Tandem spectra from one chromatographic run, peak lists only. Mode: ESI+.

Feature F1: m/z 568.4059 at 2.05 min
104.107 (3) 184.073 (12) 492.344 (7) 510.353 (100) 568.406 (11)

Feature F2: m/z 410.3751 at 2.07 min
59.063 (42) 71.090 (3) 113.132 (7) 149.023 (73) 167.032 (12) 184.074 (3) 261.138 (4) 279.156 (13) 375.255 (12) 393.229 (21) 410.376 (100)

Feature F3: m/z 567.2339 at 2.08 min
59.063 (15) 102.134 (1) 104.108 (2) 271.201 (1) 287.269 (2) 296.055 (2) 321.025 (7) 340.991 (3) 377.077 (2) 408.192 (2) 437.189 (3) 463.200 (2) 479.173 (3) 487.338 (4) 507.330 (4) 508.236 (2) 508.364 (8) 509.373 (32) 509.408 (5) 526.215 (5) 526.238 (6) 567.238 (100)

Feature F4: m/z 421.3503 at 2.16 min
89.059 (29) 99.098 (6) 133.082 (44) 136.092 (3) 198.952 (8) 214.956 (29) 239.146 (100) 239.159 (42) 242.190 (9) 256.994 (65) 275.006 (5) 323.227 (41) 326.057 (15) 361.168 (16) 361.221 (5) 379.236 (17)

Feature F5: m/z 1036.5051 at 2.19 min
119.085 (4) 397.198 (7) 411.177 (3) 531.271 (100) 548.297 (44) 1036.502 (29)

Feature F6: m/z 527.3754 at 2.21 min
86.096 (1) 125.000 (1) 184.072 (27) 185.077 (14) 186.077 (19) 187.079 (4) 223.049 (1) 224.054 (1) 327.200 (2) 328.203 (1) 398.058 (1) 454.125 (3) 471.108 (3) 509.370 (4) 510.187 (19) 524.370 (1) 527.378 (100)

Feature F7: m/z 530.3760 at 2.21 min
131.007 (1) 274.272 (1) 341.304 (18) 347.313 (6) 471.302 (35) 530.378 (100)

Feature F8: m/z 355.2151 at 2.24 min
295.193 (100) 313.204 (42) 331.219 (4)

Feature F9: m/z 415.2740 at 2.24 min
295.193 (100) 313.203 (49) 331.214 (3) 355.214 (24) 373.227 (8)

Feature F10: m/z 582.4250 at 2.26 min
184.073 (49) 506.359 (4) 524.368 (100) 582.420 (16)

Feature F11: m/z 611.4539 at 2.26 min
184.072 (25) 295.194 (88) 313.204 (44) 331.217 (4) 355.215 (10) 373.226 (3) 506.360 (4) 524.367 (79) 551.432 (100) 569.443 (19)

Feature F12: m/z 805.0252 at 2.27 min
104.107 (2) 184.073 (1) 240.099 (1) 341.306 (1) 506.295 (1) 506.358 (1) 513.809 (1) 524.366 (1) 525.369 (1) 543.342 (11) 543.845 (1) 546.358 (1) 547.352 (2) 548.047 (1) 548.352 (3) 562.323 (1) 591.359 (1) 634.872 (1) 686.312 (2) 805.023 (100)

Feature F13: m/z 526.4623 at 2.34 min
86.098 (5) 104.108 (25) 105.111 (10) 125.000 (7) 184.074 (100) 185.077 (47) 186.078 (34) 343.310 (6) 449.292 (3) 508.365 (67) 524.691 (7)

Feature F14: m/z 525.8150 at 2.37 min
86.098 (7) 104.108 (28) 105.111 (9) 125.000 (12) 166.062 (3) 184.073 (100) 185.076 (43) 258.110 (4) 342.308 (11) 448.288 (5) 507.362 (70) 523.691 (8)

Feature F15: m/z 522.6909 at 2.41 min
86.100 (4) 104.109 (24) 184.073 (100) 500.806 (9) 504.339 (66) 506.365 (9) 520.684 (7)

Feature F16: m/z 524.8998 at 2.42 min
86.098 (6) 104.108 (26) 125.000 (11) 166.062 (3) 184.073 (100) 185.075 (5) 258.109 (4) 341.304 (9) 447.284 (4) 506.357 (45) 507.361 (8) 522.689 (4)

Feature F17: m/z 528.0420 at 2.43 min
60.088 (8) 86.096 (6) 104.105 (39) 105.110 (21) 106.115 (10) 124.998 (8) 184.073 (94) 185.073 (48) 186.078 (66) 187.083 (22) 342.300 (5) 343.307 (12) 471.304 (40) 472.309 (57) 507.369 (4) 509.370 (46) 509.389 (11) 510.351 (4) 510.371 (47) 524.365 (37) 524.382 (17) 525.373 (100)

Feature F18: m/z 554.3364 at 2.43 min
147.019 (12) 184.076 (7) 267.000 (8) 312.125 (5) 321.027 (31) 355.076 (10) 371.097 (20) 375.887 (8) 377.088 (85) 433.151 (38) 481.144 (18) 496.336 (8) 519.357 (6) 536.325 (8) 537.189 (100) 546.355 (5) 554.339 (25)

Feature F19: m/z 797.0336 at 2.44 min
104.107 (6) 184.072 (7) 487.277 (18) 506.357 (9) 524.367 (75) 546.349 (100) 797.034 (92)

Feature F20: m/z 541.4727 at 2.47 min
89.060 (23) 90.063 (4) 133.085 (35) 134.090 (11) 177.111 (16) 178.114 (6) 221.137 (4) 239.148 (4) 283.175 (4) 284.179 (3) 327.200 (100) 328.204 (99) 524.422 (35)

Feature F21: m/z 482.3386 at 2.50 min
235.147 (9) 283.174 (4) 310.310 (9) 331.146 (8) 341.303 (100) 421.269 (6) 464.311 (31) 465.215 (4)

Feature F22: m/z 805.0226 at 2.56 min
104.108 (2) 184.072 (3) 219.174 (5) 477.234 (1) 491.802 (2) 500.807 (2) 506.351 (3) 506.373 (2) 522.319 (10) 522.821 (2) 524.359 (2) 524.386 (2) 532.271 (3) 543.344 (5) 546.346 (2) 562.320 (2) 637.312 (3) 638.316 (2) 659.424 (1) 773.930 (2) 787.543 (1) 805.022 (100)

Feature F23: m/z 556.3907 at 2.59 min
104.107 (9) 161.015 (2) 184.072 (2) 223.062 (3) 225.072 (2) 258.104 (3) 335.180 (2) 357.065 (4) 367.316 (3) 371.220 (3) 373.090 (3) 373.326 (3) 377.085 (3) 433.145 (4) 433.163 (2) 453.289 (4) 497.295 (3) 497.323 (34) 539.195 (3) 539.244 (3) 539.328 (5) 556.391 (100)

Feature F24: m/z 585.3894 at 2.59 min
219.174 (55) 220.177 (64) 221.180 (26) 568.352 (3) 585.386 (100)

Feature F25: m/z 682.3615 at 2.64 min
184.074 (1) 393.081 (1) 503.234 (1) 525.180 (2) 581.237 (9) 622.335 (11) 622.369 (2) 629.449 (1) 637.302 (17) 654.322 (1) 659.276 (1) 659.299 (1) 661.285 (1) 682.358 (100)

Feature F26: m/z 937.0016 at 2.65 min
219.174 (13) 525.170 (4) 581.240 (10) 581.264 (4) 582.244 (13) 583.383 (34) 637.299 (100) 638.308 (63) 654.324 (31) 655.331 (10) 877.286 (6) 919.581 (54) 920.562 (5)

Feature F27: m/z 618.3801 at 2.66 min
88.114 (30) 119.089 (3) 337.251 (1) 347.223 (2) 397.204 (2) 531.266 (7) 531.294 (4) 618.373 (100)

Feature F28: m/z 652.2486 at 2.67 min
184.073 (36) 185.074 (8) 579.234 (5) 635.283 (100)

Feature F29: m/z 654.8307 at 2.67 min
337.023 (10) 393.085 (10) 469.116 (6) 525.178 (27) 526.182 (4) 581.239 (77) 582.245 (18) 637.300 (100) 638.307 (46)

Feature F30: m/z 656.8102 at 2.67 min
526.180 (5) 527.184 (10) 581.239 (5) 582.244 (12) 583.245 (43) 637.300 (10) 638.304 (3) 639.308 (100) 640.310 (7)

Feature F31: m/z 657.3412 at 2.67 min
527.184 (3) 528.187 (5) 583.245 (11) 584.248 (29) 637.302 (5) 638.302 (4) 639.304 (4) 640.310 (100) 657.335 (24)

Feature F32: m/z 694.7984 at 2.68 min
59.063 (13) 184.072 (8) 413.256 (3) 525.180 (9) 574.502 (5) 579.529 (30) 581.238 (39) 635.272 (4) 637.300 (100) 638.315 (9) 656.273 (14) 656.311 (8) 656.773 (4) 656.813 (5) 665.271 (3) 677.395 (14) 686.282 (41) 686.781 (4) 694.797 (64)

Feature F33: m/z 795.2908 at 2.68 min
581.236 (11) 637.299 (69) 638.306 (15) 654.323 (24) 655.332 (5) 735.268 (100) 753.275 (34) 795.291 (10)

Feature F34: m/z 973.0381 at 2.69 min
525.177 (3) 581.239 (18) 582.243 (8) 637.300 (100) 638.305 (53) 654.327 (29) 655.330 (15)

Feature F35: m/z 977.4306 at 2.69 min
581.240 (16) 582.237 (9) 582.257 (3) 583.254 (3) 637.298 (35) 638.305 (24) 654.325 (3) 655.333 (3) 659.283 (100) 660.289 (9) 661.287 (4) 695.348 (7) 696.359 (9) 977.429 (94)

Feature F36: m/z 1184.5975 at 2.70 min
397.199 (5) 531.271 (100) 548.295 (11) 637.299 (11) 654.330 (4) 1184.590 (44)

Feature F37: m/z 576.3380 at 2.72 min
104.108 (12) 119.087 (27) 133.067 (4) 184.073 (48) 263.128 (8) 307.120 (3) 367.342 (4) 385.338 (3) 397.199 (9) 411.180 (10) 517.263 (11) 520.298 (5) 531.272 (82) 558.388 (22) 558.447 (2) 559.244 (3) 574.543 (3) 576.336 (100)

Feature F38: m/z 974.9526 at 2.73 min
581.240 (15) 582.245 (7) 583.248 (5) 637.302 (100) 638.305 (35) 639.309 (26) 640.313 (14) 641.317 (3) 654.327 (19) 655.333 (8) 656.346 (5) 657.333 (3) 659.285 (63) 966.447 (4) 974.957 (67)

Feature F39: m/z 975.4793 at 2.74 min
525.180 (3) 581.238 (20) 582.244 (9) 637.299 (100) 638.303 (46) 639.308 (11) 640.312 (6) 641.321 (3) 654.331 (16) 655.333 (9) 656.335 (3) 659.283 (75) 660.287 (30) 966.937 (7)

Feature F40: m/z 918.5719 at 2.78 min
282.277 (3) 525.174 (4) 581.238 (25) 637.301 (100) 918.573 (77)

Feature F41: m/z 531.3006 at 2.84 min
119.086 (100) 133.064 (20) 235.147 (5) 243.101 (4) 263.127 (17) 307.118 (8) 397.200 (19) 411.179 (13)

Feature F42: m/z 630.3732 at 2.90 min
100.113 (15) 119.084 (10) 263.126 (4) 307.112 (2) 367.346 (3) 397.198 (6) 531.272 (51) 600.372 (2) 628.382 (2) 630.377 (100)

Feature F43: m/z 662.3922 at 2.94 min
88.113 (12) 184.072 (18) 381.292 (2) 559.202 (5) 602.230 (2) 602.354 (2) 662.400 (100)

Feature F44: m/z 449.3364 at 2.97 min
59.062 (37) 170.922 (3) 184.072 (14) 194.963 (6) 388.928 (4) 431.386 (15) 432.370 (2) 449.337 (100)

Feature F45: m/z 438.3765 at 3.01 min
59.061 (4) 88.113 (5) 89.062 (17) 133.086 (28) 149.018 (16) 151.092 (3) 177.113 (6) 184.071 (25) 239.147 (100) 257.967 (3) 403.233 (6) 403.356 (8) 421.343 (90) 438.370 (88)

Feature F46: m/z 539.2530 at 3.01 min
104.112 (9) 105.110 (2) 144.061 (2) 145.064 (7) 159.080 (24) 175.015 (6) 184.071 (33) 184.092 (2) 185.075 (16) 231.067 (3) 231.083 (2) 253.124 (6) 270.151 (2) 330.925 (3) 373.106 (3) 483.184 (6) 483.208 (4) 521.372 (5) 521.389 (3) 521.426 (5) 522.519 (2) 539.253 (100)

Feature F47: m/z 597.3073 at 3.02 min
59.062 (9) 119.083 (2) 219.177 (3) 269.137 (11) 372.939 (3) 403.201 (9) 403.216 (6) 455.127 (6) 455.144 (3) 537.285 (70) 555.287 (8) 597.304 (100)

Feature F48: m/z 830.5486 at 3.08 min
184.073 (11) 531.271 (9) 620.402 (1) 794.525 (4) 812.539 (31) 830.550 (100)

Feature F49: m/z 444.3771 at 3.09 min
59.063 (42) 185.120 (2) 310.224 (21) 323.246 (27) 324.226 (63) 327.217 (9) 342.234 (20) 384.249 (21) 409.336 (3) 427.305 (21) 427.366 (3) 444.379 (100)

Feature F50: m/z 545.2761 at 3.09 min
165.033 (3) 183.040 (15) 229.002 (26) 379.107 (16) 425.254 (6) 435.166 (100) 545.277 (33)

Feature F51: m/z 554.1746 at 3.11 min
184.073 (5) 185.071 (3) 207.030 (5) 223.064 (24) 225.043 (3) 267.000 (13) 268.980 (4) 281.049 (17) 285.008 (5) 297.079 (6) 299.056 (4) 355.069 (65) 371.100 (100) 420.183 (9) 445.117 (3) 519.129 (4) 537.152 (9) 554.174 (20)

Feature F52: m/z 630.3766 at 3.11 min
100.112 (13) 119.087 (8) 133.064 (4) 220.179 (5) 263.127 (5) 307.114 (6) 367.334 (10) 383.327 (5) 385.334 (3) 397.209 (4) 484.283 (2) 504.991 (3) 526.304 (2) 531.029 (2) 531.269 (37) 532.265 (2) 570.315 (2) 582.337 (3) 595.418 (3) 613.359 (4) 613.469 (2) 630.374 (100)

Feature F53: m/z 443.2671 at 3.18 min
309.209 (33) 323.226 (100) 327.221 (13) 341.235 (42) 359.248 (5) 383.245 (26) 401.254 (8) 443.264 (34)

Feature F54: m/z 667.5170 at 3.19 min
309.209 (14) 323.225 (24) 327.221 (6) 341.237 (13) 383.248 (5) 401.257 (1) 607.494 (29) 625.509 (4) 649.494 (1) 667.514 (100)

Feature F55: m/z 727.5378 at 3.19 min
309.208 (10) 323.224 (9) 327.218 (4) 341.235 (4) 383.248 (9) 443.266 (24) 607.492 (16) 667.514 (100) 685.527 (5) 727.534 (10)

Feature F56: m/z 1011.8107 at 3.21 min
309.209 (4) 653.500 (4) 667.514 (100) 685.525 (6) 727.534 (16) 951.784 (3) 1011.803 (100)

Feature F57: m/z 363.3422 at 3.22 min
253.254 (5) 254.256 (21) 272.268 (5) 327.289 (4) 328.292 (100) 346.303 (60)

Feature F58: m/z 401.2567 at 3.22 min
149.022 (6) 157.105 (14) 240.229 (5) 289.067 (69) 301.139 (23) 312.297 (6) 323.222 (81) 341.231 (48) 343.190 (6) 382.049 (6) 383.241 (15) 383.328 (100)

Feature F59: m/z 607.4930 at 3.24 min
219.177 (6) 323.160 (6) 323.227 (100) 341.236 (46) 341.263 (3) 359.241 (3) 434.767 (5) 478.332 (13) 479.323 (4) 607.499 (87)

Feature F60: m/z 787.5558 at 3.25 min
184.073 (4) 309.209 (19) 327.222 (7) 383.245 (10) 401.257 (6) 443.267 (79) 461.278 (2) 607.500 (2) 635.488 (7) 653.501 (8) 667.515 (25) 727.537 (38) 787.552 (100)

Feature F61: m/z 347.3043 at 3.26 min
81.069 (24) 95.085 (13) 109.100 (42) 121.103 (58) 133.066 (61) 145.099 (48) 227.072 (100) 253.258 (21) 255.257 (42) 329.268 (72) 329.288 (72) 329.316 (96)

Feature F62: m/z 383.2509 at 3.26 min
323.225 (100) 341.234 (44) 359.241 (4) 383.251 (35)

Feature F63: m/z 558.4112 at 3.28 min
86.100 (1) 151.052 (1) 357.066 (4) 359.069 (2) 383.327 (13) 432.948 (1) 455.312 (4) 498.323 (4) 499.335 (28) 523.407 (6) 541.345 (9) 549.845 (2) 558.408 (100)

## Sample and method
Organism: Rattus norvegicus
Treatment: caloric restriction 40%
Material: plasma
Time: 52 weeks of diet
Feeding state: Fast
Genotype: low capacity runner
Method: reversed phase LC-QTOF
Data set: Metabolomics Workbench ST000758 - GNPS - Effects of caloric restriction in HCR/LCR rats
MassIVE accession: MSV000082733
